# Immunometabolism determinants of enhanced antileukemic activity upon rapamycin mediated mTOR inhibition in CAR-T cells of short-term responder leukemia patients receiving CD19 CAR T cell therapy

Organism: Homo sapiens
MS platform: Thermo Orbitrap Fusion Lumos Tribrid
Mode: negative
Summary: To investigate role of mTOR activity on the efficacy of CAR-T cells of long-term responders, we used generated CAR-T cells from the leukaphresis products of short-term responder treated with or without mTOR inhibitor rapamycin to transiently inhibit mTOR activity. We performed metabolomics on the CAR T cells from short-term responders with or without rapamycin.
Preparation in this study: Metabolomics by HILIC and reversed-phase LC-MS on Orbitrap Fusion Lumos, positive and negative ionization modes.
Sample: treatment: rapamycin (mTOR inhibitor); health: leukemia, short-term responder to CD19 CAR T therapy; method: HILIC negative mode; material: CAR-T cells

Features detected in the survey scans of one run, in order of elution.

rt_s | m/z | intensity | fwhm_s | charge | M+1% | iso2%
63 | 196.9944 | 2.1e5 | 63 | - | - | -
63 | 92.0217 | 2.0e5 | 4 | - | - | -
63 | 467.3048 | 1.6e5 | 2 | - | - | -
63 | 321.0630 | 1.5e5 | 3 | - | - | -
63 | 221.0852 | 1.4e5 | 4 | - | - | -
63 | 277.1114 | 1.4e5 | 2 | - | - | -
63 | 146.9660 | 1.4e5 | 3 | - | - | -
63 | 237.0442 | 1.3e5 | 5 | - | - | -
63 | 753.2260 | 1.3e5 | 2 | - | - | -
63 | 651.2861 | 1.2e5 | 4 | - | - | -
63 | 387.0609 | 1.2e5 | 2 | - | - | -
63 | 129.0306 | 1.1e5 | 9 | - | - | -
63 | 323.9612 | 1.0e5 | 59 | - | - | -
63 | 375.0246 | 9.7e4 | 5 | - | - | -
63 | 100.9260 | 9.6e4 | 31 | - | - | -
63 | 267.0546 | 9.4e4 | 6 | - | - | -
63 | 671.4171 | 5.7e5 | 4 | 1 | 46 | -
63 | 94.9807 | 5.3e5 | 62 | - | - | -
63 | 369.0509 | 5.3e5 | 3 | - | - | -
63 | 447.3845 | 4.8e5 | 3 | - | - | -
63 | 355.0891 | 4.7e5 | 4 | - | - | -
63 | 687.4118 | 4.3e5 | 4 | 1 | 51 | -
63 | 417.2111 | 3.6e5 | 2 | - | - | -
63 | 416.0222 | 3.5e5 | 3 | - | - | -
63 | 706.6353 | 3.1e5 | 3 | 1 | 43 | -
63 | 183.0119 | 2.9e5 | 4 | - | - | -
63 | 711.3074 | 2.5e5 | 3 | - | - | -
63 | 343.1704 | 2.5e5 | 2 | - | - | -
63 | 315.0580 | 2.4e5 | 5 | - | - | -
63 | 277.1445 | 2.2e5 | 4 | - | - | -
63 | 399.0972 | 2.1e5 | 3 | - | - | -
63 | 249.1498 | 2.0e5 | 4 | - | - | -
63 | 427.1890 | 2.0e5 | 2 | - | - | -
63 | 281.1064 | 1.8e5 | 3 | - | - | -
63 | 282.0983 | 1.7e5 | 3 | - | - | -
63 | 433.0665 | 1.7e5 | 4 | - | - | -
63 | 76.9700 | 1.7e5 | 61 | - | - | -
63 | 232.9791 | 1.6e5 | 9 | - | - | -
63 | 282.9951 | 1.5e5 | 8 | - | - | -
63 | 379.2160 | 1.2e5 | 3 | - | - | -
